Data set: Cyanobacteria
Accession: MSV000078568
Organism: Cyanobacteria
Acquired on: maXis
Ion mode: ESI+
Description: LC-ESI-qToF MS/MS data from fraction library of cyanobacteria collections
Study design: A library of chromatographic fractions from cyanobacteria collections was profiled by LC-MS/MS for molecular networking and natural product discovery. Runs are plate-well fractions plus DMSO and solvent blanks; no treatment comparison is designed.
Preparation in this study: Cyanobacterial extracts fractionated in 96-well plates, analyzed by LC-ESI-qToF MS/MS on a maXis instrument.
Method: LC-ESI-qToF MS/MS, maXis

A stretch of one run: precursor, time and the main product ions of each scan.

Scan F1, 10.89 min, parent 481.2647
(133.0865 | 71) (173.1350 | 67) (210.1147 | 67) (240.2691 | 63) (283.9330 | 65) (289.7001 | 72) (441.2944 | 191) (442.2983 | 165) (465.3904 | 62) (478.2811 | 65) (478.8000 | 72) (479.2137 | 70) (479.3818 | 120) (481.2635 | 999)

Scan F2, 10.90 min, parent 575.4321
(127.1164 | 89) (191.1448 | 89) (224.1042 | 112) (229.1075 | 106) (251.1628 | 89) (267.2756 | 97) (358.2220 | 101) (375.1925 | 93) (446.2740 | 97) (507.2972 | 110) (517.3565 | 97) (572.3939 | 144) (573.3335 | 125) (575.4275 | 999)

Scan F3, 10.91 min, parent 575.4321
(123.1025 | 560) (258.1525 | 483) (267.1286 | 472) (286.1501 | 527) (291.1904 | 571) (322.3101 | 527) (323.1615 | 790) (347.2336 | 483) (361.2524 | 779) (420.9534 | 582) (437.2220 | 483) (440.1472 | 867) (441.2968 | 999) (526.4670 | 549)

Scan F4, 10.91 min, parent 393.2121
(133.0862 | 36) (134.9339 | 43) (161.0980 | 35) (226.9517 | 131) (346.7834 | 44) (354.9771 | 31) (362.1987 | 36) (375.6814 | 51) (390.2384 | 35) (390.3700 | 43) (391.1561 | 42) (391.1876 | 32) (391.2191 | 34) (393.2088 | 999)

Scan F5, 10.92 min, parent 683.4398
(140.0508 | 107) (153.0420 | 116) (226.9508 | 84) (307.1985 | 91) (376.2332 | 84) (409.0627 | 151) (427.0645 | 185) (427.2168 | 88) (428.2213 | 100) (613.3391 | 90) (674.1705 | 84) (680.4329 | 92) (681.4293 | 169) (683.4343 | 999)

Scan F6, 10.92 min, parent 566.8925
(141.0567 | 178) (158.9644 | 654) (226.9507 | 999) (258.1525 | 195) (294.9374 | 339) (315.1907 | 219) (362.9212 | 914) (363.9242 | 267) (430.9127 | 520) (485.2133 | 178) (520.5714 | 243) (521.5895 | 209) (526.9375 | 195) (535.4382 | 222)

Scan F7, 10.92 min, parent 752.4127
(330.8774 | 72) (478.2292 | 139) (574.8975 | 76) (606.3979 | 73) (665.4439 | 99) (667.4436 | 73) (709.3781 | 999) (710.3800 | 338) (711.3807 | 400) (712.3827 | 141) (713.3776 | 108) (749.5040 | 154) (750.5189 | 137) (752.4147 | 100)

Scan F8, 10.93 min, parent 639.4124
(105.0663 | 114) (247.1407 | 115) (271.1574 | 114) (314.0980 | 183) (372.2360 | 135) (390.2411 | 223) (392.2743 | 137) (569.3111 | 162) (570.3123 | 127) (584.8798 | 112) (620.6686 | 140) (635.3770 | 114) (637.4385 | 347) (639.4054 | 999)

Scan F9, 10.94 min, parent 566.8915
(158.9643 | 382) (193.1193 | 183) (226.9499 | 999) (240.2713 | 179) (265.9682 | 203) (294.9397 | 289) (313.1720 | 310) (362.9246 | 538) (430.9108 | 558) (512.2698 | 220) (522.5570 | 317) (547.3258 | 200) (564.6021 | 183) (565.3603 | 186)

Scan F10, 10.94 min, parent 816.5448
(117.0960 | 360) (226.9486 | 999) (256.1001 | 381) (453.3129 | 367) (473.8247 | 414) (483.3994 | 408) (498.9473 | 381) (573.3737 | 353) (587.7665 | 353) (767.5020 | 401) (808.9505 | 428) (812.5491 | 381) (813.4960 | 469) (814.5523 | 401)

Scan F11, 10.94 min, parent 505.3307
(184.8877 | 223) (189.0903 | 451) (200.1031 | 228) (243.1179 | 262) (288.2071 | 228) (371.1642 | 276) (437.2309 | 519) (441.7598 | 228) (459.2039 | 213) (459.2819 | 252) (489.5053 | 262) (503.2796 | 999) (503.3986 | 500) (505.3248 | 635)

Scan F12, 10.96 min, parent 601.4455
(173.0769 | 141) (226.9503 | 292) (291.1958 | 102) (325.1281 | 68) (362.9268 | 86) (390.2456 | 106) (516.2194 | 74) (531.3782 | 122) (536.4460 | 87) (598.3904 | 77) (598.4415 | 112) (599.3336 | 110) (599.4188 | 169) (601.4430 | 999)

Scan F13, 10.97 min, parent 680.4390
(163.0718 | 354) (249.1914 | 360) (351.2190 | 367) (365.2617 | 373) (405.2224 | 493) (426.2071 | 898) (427.2029 | 493) (428.2243 | 500) (613.3339 | 367) (643.4651 | 367) (677.4065 | 538) (677.4916 | 461) (678.4646 | 569) (680.4294 | 999)

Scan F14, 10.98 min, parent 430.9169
(81.9362 | 112) (123.0519 | 91) (149.0204 | 87) (158.9615 | 234) (178.1197 | 99) (184.8844 | 91) (226.9515 | 999) (227.9545 | 225) (312.2920 | 130) (391.2629 | 100) (415.2390 | 89) (428.3033 | 149) (428.3610 | 89) (429.3224 | 368)

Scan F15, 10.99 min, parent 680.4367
(136.1088 | 174) (237.1355 | 164) (282.8405 | 180) (331.1603 | 168) (359.2621 | 205) (369.9062 | 164) (426.2098 | 233) (570.8920 | 177) (613.3421 | 226) (614.3546 | 180) (677.4678 | 295) (678.4246 | 338) (678.4789 | 279) (680.4314 | 999)

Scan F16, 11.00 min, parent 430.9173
(149.0217 | 138) (158.9656 | 147) (226.9502 | 999) (226.9857 | 88) (293.2886 | 88) (310.0771 | 88) (320.8611 | 86) (321.1472 | 86) (362.1960 | 90) (397.0681 | 115) (412.7707 | 95) (428.2332 | 95) (429.1765 | 115) (429.3170 | 254)

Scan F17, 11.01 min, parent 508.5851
(141.8952 | 54) (215.0508 | 49) (236.2479 | 46) (254.2953 | 46) (254.8764 | 44) (257.3098 | 57) (270.3190 | 43) (343.1286 | 53) (441.2926 | 75) (492.5404 | 83) (503.2845 | 45) (504.1108 | 46) (505.3861 | 66) (508.5794 | 999)

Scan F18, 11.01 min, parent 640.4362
(142.0778 | 157) (173.0749 | 170) (188.0509 | 232) (282.3123 | 167) (311.2944 | 185) (358.2177 | 232) (372.2326 | 389) (388.2253 | 239) (389.2339 | 203) (390.2469 | 999) (412.2313 | 845) (413.2303 | 276) (414.2236 | 191) (606.8654 | 160)

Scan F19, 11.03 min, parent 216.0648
(82.3206 | 999) (97.3595 | 999) (213.1379 | 833)

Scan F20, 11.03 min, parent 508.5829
(163.0549 | 51) (262.2503 | 46) (270.3152 | 45) (304.9680 | 47) (327.1966 | 46) (371.1694 | 47) (442.2970 | 62) (454.4309 | 47) (469.3340 | 46) (505.3772 | 68) (505.5209 | 51) (506.5358 | 63) (506.5542 | 109) (508.5824 | 999)

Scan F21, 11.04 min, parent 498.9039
(158.9634 | 130) (226.9529 | 999) (226.9952 | 98) (294.9342 | 133) (360.9364 | 91) (362.9216 | 115) (437.4852 | 113) (455.3101 | 228) (456.3221 | 161) (495.5680 | 131) (495.8432 | 81) (496.5123 | 85) (496.5751 | 195) (497.2895 | 85)

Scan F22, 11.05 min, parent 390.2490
(134.0917 | 346) (177.1215 | 288) (221.1376 | 239) (222.1005 | 634) (252.8784 | 487) (253.8731 | 258) (270.9617 | 273) (283.1689 | 229) (347.7893 | 283) (371.2244 | 249) (373.2404 | 302) (387.1944 | 385) (388.3595 | 673) (390.2484 | 999)

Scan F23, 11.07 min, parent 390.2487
(126.1015 | 256) (134.1028 | 206) (201.0852 | 215) (226.9476 | 231) (227.1859 | 202) (239.2421 | 219) (252.8759 | 677) (325.0742 | 215) (345.2467 | 239) (371.2329 | 322) (387.1629 | 231) (387.3235 | 206) (388.2003 | 210) (388.3547 | 999)

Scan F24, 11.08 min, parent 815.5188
(200.9526 | 133) (217.1683 | 113) (426.2031 | 119) (430.9108 | 153) (446.3315 | 123) (493.3750 | 117) (563.3878 | 117) (779.4829 | 125) (785.5236 | 151) (812.4755 | 127) (812.5773 | 141) (813.4866 | 211) (813.5412 | 167) (815.5090 | 999)

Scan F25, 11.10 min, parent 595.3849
(186.0795 | 89) (317.2633 | 103) (320.1342 | 87) (339.1947 | 93) (362.9244 | 117) (525.2856 | 223) (526.3005 | 130) (538.5920 | 95) (558.5511 | 84) (592.3820 | 139) (593.3760 | 109) (593.4271 | 92) (593.5422 | 149) (595.3794 | 999)

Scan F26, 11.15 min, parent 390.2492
(105.0727 | 168) (111.0241 | 148) (122.0890 | 155) (123.0254 | 168) (131.0895 | 158) (135.0822 | 171) (146.1055 | 155) (149.0309 | 161) (165.0760 | 151) (180.0775 | 177) (358.2131 | 151) (371.2256 | 180) (372.2321 | 171) (390.2479 | 999)

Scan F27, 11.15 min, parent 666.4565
(145.0969 | 51) (158.9651 | 46) (226.9540 | 66) (362.9244 | 47) (406.2465 | 40) (412.2281 | 999) (413.2318 | 237) (414.2248 | 136) (430.9081 | 44) (498.8994 | 45) (663.4396 | 58) (664.4316 | 43) (664.4822 | 50) (666.4542 | 387)

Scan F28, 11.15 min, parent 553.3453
(153.0595 | 41) (237.1080 | 37) (261.1387 | 43) (272.0966 | 44) (277.1425 | 37) (441.2193 | 96) (442.2194 | 58) (497.2795 | 999) (498.2823 | 367) (499.2868 | 123) (550.6253 | 121) (551.3531 | 277) (551.6284 | 88) (551.8257 | 58)

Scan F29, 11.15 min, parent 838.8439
(97.1079 | 134) (189.0564 | 138) (217.1072 | 123) (226.9498 | 999) (294.9464 | 144) (430.9090 | 123) (563.2003 | 113) (566.8935 | 282) (572.4816 | 117) (637.4225 | 134) (674.9781 | 125) (702.8668 | 162) (779.5204 | 115) (835.4647 | 222)

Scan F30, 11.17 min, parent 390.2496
(90.9382 | 500) (97.0313 | 489) (107.1217 | 593) (119.0950 | 500) (178.1564 | 500) (252.9362 | 832) (260.2096 | 458) (356.2992 | 458) (358.3008 | 520) (361.3819 | 510) (371.3087 | 593) (372.3174 | 999) (373.3230 | 531) (388.3162 | 468)

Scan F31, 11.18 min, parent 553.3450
(133.1341 | 92) (142.0934 | 87) (152.1023 | 84) (199.1449 | 95) (210.1205 | 87) (254.1479 | 89) (315.7226 | 95) (422.4655 | 95) (442.3148 | 132) (497.3884 | 331) (498.3938 | 178) (551.4766 | 999) (551.7574 | 87) (551.8053 | 100)

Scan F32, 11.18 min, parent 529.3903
(139.1091 | 273) (158.9993 | 473) (185.1744 | 321) (187.1924 | 263) (191.1442 | 337) (226.9995 | 999) (354.2657 | 273) (379.4068 | 331) (411.3299 | 279) (512.4565 | 289) (525.7258 | 279) (526.4034 | 741) (526.6658 | 416) (527.4011 | 531)

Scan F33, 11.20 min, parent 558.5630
(121.1234 | 878) (122.1222 | 742) (125.1276 | 712) (166.1134 | 742) (217.1662 | 681) (251.2573 | 802) (303.1868 | 772) (352.9749 | 999) (380.4314 | 727) (555.4299 | 742) (556.4634 | 893) (556.5169 | 817) (556.6671 | 757) (558.5655 | 712)

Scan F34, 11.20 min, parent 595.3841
(130.0172 | 370) (158.9978 | 822) (227.0015 | 459) (239.1470 | 392) (240.2286 | 392) (272.2064 | 392) (315.2019 | 407) (331.2361 | 377) (525.4074 | 999) (526.4085 | 755) (528.9008 | 429) (558.6837 | 503) (592.5095 | 577) (593.5218 | 866)

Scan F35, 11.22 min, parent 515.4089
(133.0882 | 52) (193.1181 | 493) (194.1206 | 111) (194.1467 | 47) (215.0936 | 48) (226.9553 | 49) (237.1103 | 403) (238.1101 | 70) (243.9383 | 46) (379.9827 | 45) (471.4183 | 69) (492.9282 | 52) (512.4283 | 46) (515.4047 | 999)

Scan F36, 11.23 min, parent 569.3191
(105.0703 | 83) (158.9612 | 120) (214.1576 | 97) (226.9500 | 324) (233.2007 | 86) (254.2893 | 84) (262.1616 | 84) (314.1791 | 102) (362.9223 | 144) (373.2505 | 91) (430.9115 | 186) (523.5589 | 86) (566.4006 | 139) (569.3133 | 999)

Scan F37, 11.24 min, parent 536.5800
(127.1089 | 53) (155.1091 | 71) (197.1155 | 75) (200.9464 | 50) (215.1234 | 65) (260.1861 | 48) (265.9596 | 65) (284.2947 | 127) (284.3309 | 56) (492.5251 | 48) (492.5530 | 61) (520.5815 | 51) (534.5073 | 79) (536.5747 | 999)

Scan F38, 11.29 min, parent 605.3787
(129.9872 | 121) (164.9193 | 124) (226.9531 | 98) (241.0765 | 424) (242.0795 | 124) (265.9649 | 101) (282.3161 | 175) (283.0867 | 238) (327.0755 | 999) (328.0771 | 127) (401.9328 | 108) (469.9260 | 114) (602.4371 | 136) (605.3735 | 967)

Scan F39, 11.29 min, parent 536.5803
(129.9896 | 35) (226.9576 | 50) (284.2924 | 264) (285.2964 | 44) (307.2466 | 30) (410.1927 | 30) (492.5548 | 37) (493.5555 | 39) (520.5753 | 34) (533.3464 | 35) (533.4232 | 38) (534.4162 | 31) (534.5635 | 35) (536.5737 | 999)

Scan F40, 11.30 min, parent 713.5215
(350.2231 | 105) (358.2316 | 187) (370.1919 | 108) (372.1974 | 135) (390.2443 | 117) (456.1709 | 176) (457.1786 | 107) (648.4109 | 166) (670.3090 | 112) (695.7957 | 110) (710.5319 | 112) (711.4197 | 236) (711.4808 | 307) (713.5137 | 999)

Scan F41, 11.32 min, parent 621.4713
(173.0746 | 136) (212.0635 | 166) (226.9509 | 189) (253.1251 | 135) (256.1740 | 124) (390.2487 | 390) (407.2722 | 146) (618.4598 | 162) (619.4128 | 180) (619.4358 | 169) (619.4448 | 244) (619.4928 | 142) (619.5383 | 138) (621.4694 | 999)

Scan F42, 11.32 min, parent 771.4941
(158.9641 | 142) (226.9503 | 240) (280.2457 | 88) (291.1998 | 144) (362.9213 | 138) (397.2063 | 88) (430.9073 | 96) (475.0746 | 89) (498.9040 | 237) (547.7211 | 82) (566.8898 | 111) (649.4325 | 93) (707.4608 | 85) (771.4880 | 999)

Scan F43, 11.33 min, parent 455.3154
(158.9632 | 96) (258.1017 | 86) (268.0276 | 102) (366.4196 | 86) (387.2656 | 82) (387.9748 | 82) (422.2126 | 106) (452.5163 | 673) (453.2498 | 130) (453.3142 | 90) (453.4456 | 86) (453.5224 | 241) (453.7762 | 131) (455.3141 | 999)

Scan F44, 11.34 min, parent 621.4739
(207.0988 | 73) (211.0595 | 198) (235.1262 | 108) (291.1888 | 64) (390.2433 | 150) (407.2744 | 134) (550.4854 | 77) (581.4789 | 67) (603.4619 | 71) (618.4637 | 96) (618.5223 | 63) (619.4001 | 201) (619.4575 | 87) (621.4665 | 999)

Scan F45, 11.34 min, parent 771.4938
(145.0998 | 104) (158.9611 | 122) (226.9511 | 549) (227.9510 | 129) (362.9252 | 120) (430.9129 | 117) (498.8995 | 143) (563.3564 | 109) (566.8861 | 314) (745.2860 | 145) (754.4902 | 247) (767.5474 | 117) (769.4874 | 124) (771.4836 | 999)

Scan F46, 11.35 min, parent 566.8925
(105.0702 | 233) (158.9655 | 940) (226.9506 | 999) (251.0101 | 164) (282.2907 | 206) (283.3192 | 249) (313.1825 | 177) (362.9194 | 521) (430.9129 | 308) (452.2325 | 167) (564.3974 | 331) (564.4728 | 220) (565.3256 | 334) (565.3654 | 413)

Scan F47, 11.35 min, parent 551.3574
(122.0951 | 99) (258.2830 | 110) (271.1415 | 156) (282.3108 | 105) (319.2010 | 105) (358.2843 | 110) (481.2557 | 204) (548.4362 | 158) (548.5659 | 116) (549.3364 | 122) (549.3835 | 101) (549.4279 | 175) (549.6004 | 131) (551.3498 | 999)

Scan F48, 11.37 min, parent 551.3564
(176.1239 | 82) (203.0987 | 83) (213.0543 | 87) (271.1398 | 82) (297.1810 | 83) (303.1393 | 104) (465.2511 | 102) (481.2577 | 248) (482.2649 | 129) (486.1140 | 85) (492.5484 | 85) (548.6025 | 99) (549.3318 | 94) (551.3495 | 999)

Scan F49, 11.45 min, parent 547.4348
(142.8731 | 91) (184.9002 | 121) (221.7648 | 91) (291.1932 | 222) (327.1947 | 107) (481.2596 | 164) (543.3920 | 95) (544.4675 | 125) (544.5438 | 133) (545.2672 | 99) (545.3583 | 170) (545.4125 | 629) (545.5487 | 125) (547.4329 | 999)

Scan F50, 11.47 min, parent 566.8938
(155.1326 | 117) (158.9977 | 332) (207.9282 | 120) (226.9987 | 552) (227.1560 | 117) (266.0345 | 111) (294.9983 | 204) (315.2594 | 151) (363.0006 | 999) (397.8651 | 115) (431.0048 | 310) (495.1613 | 146) (522.6757 | 135) (563.5922 | 148)

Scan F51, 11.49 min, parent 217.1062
(61.9646 | 405) (134.1266 | 504) (151.0932 | 351) (156.1158 | 441) (175.1569 | 405) (215.1721 | 999)

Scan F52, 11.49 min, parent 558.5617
(125.1376 | 576) (159.1471 | 628) (226.9978 | 999) (241.0911 | 679) (268.2587 | 692) (273.1589 | 653) (283.1843 | 717) (301.2728 | 666) (339.2399 | 564) (418.1186 | 564) (457.3631 | 564) (489.4945 | 564) (514.5271 | 628) (555.5610 | 730)

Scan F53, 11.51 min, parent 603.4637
(122.0986 | 73) (158.9678 | 61) (237.1042 | 57) (237.7820 | 60) (265.9637 | 78) (291.2036 | 56) (313.2732 | 65) (362.9185 | 63) (430.9080 | 66) (469.9182 | 57) (600.4684 | 79) (601.4313 | 87) (601.4755 | 94) (603.4576 | 999)

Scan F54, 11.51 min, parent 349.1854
(202.7764 | 51) (241.1792 | 35) (347.1241 | 35) (347.1554 | 27) (347.1943 | 40) (347.2667 | 34) (349.1803 | 999)

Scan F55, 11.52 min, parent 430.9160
(158.9627 | 247) (226.9510 | 999) (293.1306 | 111) (294.9394 | 148) (362.1073 | 105) (362.9221 | 122) (384.3131 | 103) (386.2390 | 118) (390.3669 | 259) (429.1856 | 111) (429.2453 | 180) (429.2776 | 128) (429.3133 | 188) (429.3760 | 138)

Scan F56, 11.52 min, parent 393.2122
(133.0883 | 51) (158.9653 | 105) (195.1158 | 46) (226.9513 | 132) (255.2409 | 57) (270.2373 | 52) (350.9539 | 45) (362.1982 | 51) (379.3274 | 69) (390.3690 | 325) (391.0966 | 70) (391.3714 | 199) (391.4312 | 48) (393.2083 | 999)

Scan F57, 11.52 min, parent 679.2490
(188.0505 | 290) (194.0601 | 306) (224.0408 | 331) (226.9456 | 321) (268.9628 | 597) (426.2037 | 632) (481.3013 | 296) (607.2895 | 387) (613.3345 | 413) (661.4601 | 377) (677.2440 | 785) (677.4042 | 357) (677.4832 | 515) (679.2410 | 999)

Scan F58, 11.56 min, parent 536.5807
(192.1091 | 51) (226.9510 | 72) (254.1089 | 43) (284.2950 | 110) (285.2907 | 63) (296.3356 | 35) (318.7937 | 35) (494.5313 | 82) (520.5965 | 56) (533.4037 | 66) (534.3428 | 42) (534.4076 | 62) (534.5566 | 51) (536.5765 | 999)

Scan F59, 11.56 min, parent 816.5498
(252.1185 | 120) (410.1368 | 125) (432.2159 | 168) (452.5218 | 123) (453.2791 | 120) (749.5116 | 999) (750.5130 | 349) (751.5277 | 214) (771.4979 | 174) (812.5558 | 158) (813.8603 | 120) (814.4852 | 123) (814.5374 | 334) (814.5832 | 156)

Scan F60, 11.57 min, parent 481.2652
(98.0927 | 70) (116.1096 | 66) (141.0495 | 69) (194.0997 | 72) (226.9548 | 76) (228.2369 | 67) (248.1336 | 65) (282.2811 | 66) (289.1607 | 69) (438.4713 | 70) (441.2964 | 233) (447.0674 | 70) (479.2608 | 119) (481.2607 | 999)

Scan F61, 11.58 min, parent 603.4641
(226.9492 | 17) (280.1642 | 9) (291.1885 | 29) (292.1951 | 11) (313.8257 | 8) (347.2151 | 13) (401.9358 | 10) (465.2157 | 7) (469.9196 | 8) (600.4392 | 10) (601.3479 | 9) (601.4036 | 9) (601.4682 | 18) (603.4562 | 999)

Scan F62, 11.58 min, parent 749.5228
(173.0789 | 209) (226.9574 | 234) (311.2588 | 232) (379.9313 | 141) (495.2890 | 999) (496.2935 | 461) (497.2978 | 254) (680.4534 | 225) (709.3862 | 143) (745.5262 | 225) (745.8356 | 195) (746.8400 | 540) (747.5295 | 200) (747.8492 | 354)

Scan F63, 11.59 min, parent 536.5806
(189.0937 | 37) (190.0961 | 74) (191.1008 | 35) (193.1090 | 51) (265.9605 | 72) (270.3114 | 39) (284.2919 | 150) (284.3260 | 47) (354.3803 | 35) (494.5221 | 74) (533.3640 | 73) (533.4076 | 42) (534.3562 | 49) (536.5746 | 999)

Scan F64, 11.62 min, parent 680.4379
(156.9590 | 90) (163.1096 | 89) (223.1507 | 84) (399.2303 | 80) (426.2042 | 999) (427.2082 | 293) (428.2081 | 173) (461.1472 | 83) (582.8785 | 83) (590.7177 | 86) (613.3426 | 207) (663.4321 | 84) (678.4041 | 159) (680.4327 | 680)

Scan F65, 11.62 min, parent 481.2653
(107.0564 | 56) (226.9455 | 56) (233.1275 | 53) (246.2557 | 61) (256.2698 | 73) (257.2636 | 58) (276.1714 | 55) (339.7580 | 60) (411.1405 | 73) (441.2923 | 114) (464.5255 | 53) (479.2616 | 95) (479.3421 | 66) (481.2590 | 999)

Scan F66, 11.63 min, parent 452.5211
(129.9820 | 22) (156.1154 | 22) (254.2746 | 22) (276.9336 | 22) (315.2673 | 25) (327.7067 | 21) (397.0435 | 24) (413.2755 | 29) (449.2002 | 22) (449.2721 | 23) (450.3650 | 23) (450.4793 | 26) (450.5081 | 25) (452.5196 | 999)

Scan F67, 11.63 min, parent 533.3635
(172.1280 | 102) (189.0896 | 382) (191.1020 | 253) (226.9535 | 137) (284.2937 | 311) (284.3282 | 183) (285.2972 | 157) (427.3187 | 153) (466.9839 | 109) (529.8176 | 113) (531.3455 | 259) (531.3956 | 234) (531.4397 | 176) (533.3600 | 999)

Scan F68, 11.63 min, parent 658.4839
(122.0973 | 288) (152.0525 | 210) (182.0607 | 201) (208.0777 | 231) (232.0765 | 230) (354.1863 | 313) (372.2009 | 298) (376.2338 | 359) (390.2452 | 999) (391.2439 | 231) (404.2238 | 983) (405.2249 | 351) (406.2282 | 173) (658.4833 | 368)

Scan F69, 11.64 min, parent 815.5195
(226.9517 | 118) (353.2642 | 122) (372.2434 | 88) (390.2433 | 128) (495.2963 | 91) (548.8813 | 96) (613.8710 | 88) (650.4340 | 130) (724.7203 | 86) (749.5014 | 102) (750.5411 | 96) (767.3295 | 88) (812.7589 | 93) (815.5142 | 999)

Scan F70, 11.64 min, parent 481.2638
(167.1021 | 55) (226.9493 | 60) (227.1438 | 115) (254.2789 | 60) (258.2775 | 61) (270.3098 | 66) (395.1343 | 54) (439.7928 | 66) (441.2904 | 212) (442.3022 | 123) (478.3247 | 65) (478.7601 | 71) (479.2729 | 169) (481.2610 | 999)

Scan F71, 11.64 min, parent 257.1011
(120.9896 | 63) (160.0943 | 59) (174.1182 | 88) (177.0826 | 59) (187.0583 | 56) (203.7785 | 92) (221.0811 | 63) (239.1594 | 85) (254.1868 | 66) (257.0995 | 999)

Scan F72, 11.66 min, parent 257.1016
(113.0862 | 799) (148.1109 | 919) (174.1097 | 719) (185.0380 | 939) (233.0637 | 839) (254.2272 | 999) (255.1865 | 759)

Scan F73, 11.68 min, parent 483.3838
(205.0837 | 70) (209.0392 | 16) (226.9547 | 24) (227.1388 | 198) (228.1433 | 42) (257.2671 | 18) (281.2486 | 17) (328.3583 | 17) (441.2955 | 30) (442.2995 | 25) (448.2716 | 16) (480.5096 | 44) (481.2589 | 300) (483.3795 | 999)

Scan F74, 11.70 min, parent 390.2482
(115.0551 | 769) (129.9868 | 692) (136.1090 | 800) (160.1123 | 692) (252.8822 | 661) (256.9586 | 692) (285.0544 | 676) (320.8752 | 692) (325.0969 | 661) (350.2659 | 692) (371.2312 | 984) (373.2675 | 646) (388.3910 | 676) (390.2516 | 999)

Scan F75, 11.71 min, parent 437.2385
(134.9991 | 51) (180.1631 | 71) (189.0128 | 49) (218.0645 | 48) (238.0961 | 59) (282.3190 | 56) (303.1524 | 51) (353.1361 | 72) (371.1522 | 91) (375.2659 | 64) (406.2180 | 64) (434.2111 | 76) (434.2829 | 95) (437.2336 | 999)

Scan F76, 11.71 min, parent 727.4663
(155.8348 | 85) (158.9664 | 145) (188.0536 | 106) (226.9450 | 97) (271.0864 | 91) (390.2378 | 106) (448.2174 | 91) (657.3596 | 127) (685.4359 | 233) (717.7038 | 85) (725.3334 | 112) (725.4261 | 86) (725.4909 | 113) (727.4610 | 999)

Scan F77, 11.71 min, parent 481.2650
(143.0854 | 59) (188.1055 | 69) (213.0677 | 70) (216.0589 | 55) (227.1387 | 72) (229.2161 | 64) (235.0533 | 60) (243.1282 | 65) (317.0834 | 62) (441.3052 | 204) (442.2944 | 130) (470.6866 | 68) (479.2652 | 103) (481.2617 | 999)

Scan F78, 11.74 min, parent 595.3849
(133.1048 | 88) (226.9464 | 115) (315.1971 | 87) (319.1492 | 132) (321.2433 | 79) (362.9271 | 91) (525.2874 | 150) (535.6053 | 126) (591.4076 | 81) (592.4010 | 94) (592.4618 | 177) (593.3733 | 126) (593.4634 | 98) (595.3804 | 999)

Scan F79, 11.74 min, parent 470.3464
(129.9867 | 259) (132.9831 | 106) (172.1125 | 106) (216.1494 | 106) (232.0979 | 113) (242.2413 | 111) (265.9634 | 198) (266.9568 | 129) (304.1753 | 108) (440.3408 | 398) (467.5033 | 252) (468.1121 | 121) (468.8207 | 140) (470.3448 | 999)

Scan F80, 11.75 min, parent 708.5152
(226.9517 | 143) (265.9617 | 105) (383.1418 | 131) (439.2032 | 136) (495.2651 | 999) (496.2712 | 345) (551.3276 | 590) (552.3330 | 292) (553.3369 | 133) (607.3914 | 221) (663.4526 | 765) (664.4579 | 458) (665.4631 | 132) (708.5126 | 938)

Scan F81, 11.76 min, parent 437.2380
(168.0453 | 55) (184.8860 | 97) (190.0017 | 55) (231.0970 | 70) (234.0838 | 64) (242.2537 | 52) (253.8775 | 62) (315.1582 | 58) (373.8597 | 67) (418.4141 | 59) (421.2443 | 64) (434.2754 | 172) (435.0447 | 62) (437.2364 | 999)

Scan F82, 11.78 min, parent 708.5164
(383.1373 | 73) (439.2026 | 209) (440.2014 | 120) (495.2652 | 999) (496.2666 | 312) (497.2658 | 49) (551.3282 | 522) (552.3297 | 226) (553.3359 | 62) (607.3913 | 132) (663.4536 | 557) (664.4555 | 259) (665.4521 | 112) (708.5107 | 847)

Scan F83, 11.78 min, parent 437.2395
(124.1204 | 45) (139.1064 | 57) (201.0432 | 44) (216.9252 | 46) (227.2012 | 45) (238.0649 | 41) (252.8622 | 48) (307.1185 | 51) (403.7699 | 59) (434.2531 | 50) (434.2880 | 68) (435.1927 | 45) (435.3546 | 42) (437.2349 | 999)

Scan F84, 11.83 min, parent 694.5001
(174.1794 | 187) (362.3687 | 177) (388.4365 | 156) (390.4320 | 144) (439.4247 | 144) (495.5160 | 641) (496.5187 | 327) (551.6024 | 284) (552.6047 | 208) (590.3538 | 148) (607.6996 | 146) (663.7828 | 999) (664.7903 | 510) (665.8042 | 146)

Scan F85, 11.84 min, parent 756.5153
(94.1117 | 355) (188.1490 | 83) (227.0681 | 125) (273.3212 | 80) (418.4814 | 86) (431.4824 | 82) (555.7031 | 103) (663.7738 | 97) (685.7805 | 999) (686.7868 | 518) (687.7829 | 285) (753.8954 | 179) (754.2684 | 80) (754.8853 | 116)

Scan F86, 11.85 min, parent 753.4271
(188.1439 | 56) (227.0652 | 74) (407.4850 | 57) (419.4525 | 58) (518.5666 | 66) (562.6695 | 57) (665.7982 | 80) (685.7780 | 999) (686.0098 | 78) (686.7845 | 400) (687.7828 | 169) (709.7360 | 60) (750.9102 | 72) (751.8705 | 60)

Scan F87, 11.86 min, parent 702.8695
(159.0445 | 324) (227.0656 | 458) (372.4231 | 295) (390.4420 | 999) (391.4438 | 326) (431.1291 | 613) (439.4236 | 348) (495.5132 | 872) (499.1518 | 265) (551.6008 | 412) (607.6931 | 277) (663.7821 | 802) (700.8853 | 420) (702.8746 | 344)

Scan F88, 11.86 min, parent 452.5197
(103.1042 | 795) (192.0919 | 721) (310.2459 | 666) (386.3904 | 925) (395.4234 | 999) (449.4507 | 647) (450.4401 | 629) (450.5149 | 740) (450.6501 | 666)

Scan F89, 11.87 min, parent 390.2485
(142.0841 | 191) (159.0447 | 172) (177.1971 | 172) (192.1877 | 195) (246.2978 | 165) (251.1705 | 180) (253.0956 | 172) (321.3205 | 191) (347.3716 | 168) (356.3913 | 232) (357.3833 | 183) (370.4048 | 333) (371.4138 | 243) (388.4216 | 999)

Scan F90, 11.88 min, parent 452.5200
(180.1535 | 549) (235.8234 | 690) (271.2141 | 521) (273.0861 | 760) (315.2756 | 999) (318.0885 | 535) (351.3008 | 549) (367.1049 | 493) (374.4456 | 605) (384.4035 | 647) (413.4890 | 675)

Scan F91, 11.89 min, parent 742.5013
(134.1617 | 268) (188.1449 | 999) (189.1509 | 309) (219.2038 | 396) (227.0670 | 212) (266.0922 | 218) (462.4587 | 329) (463.4612 | 205) (663.7689 | 218) (664.7896 | 324) (738.8764 | 225) (739.6930 | 231) (740.6824 | 307) (740.8864 | 383)
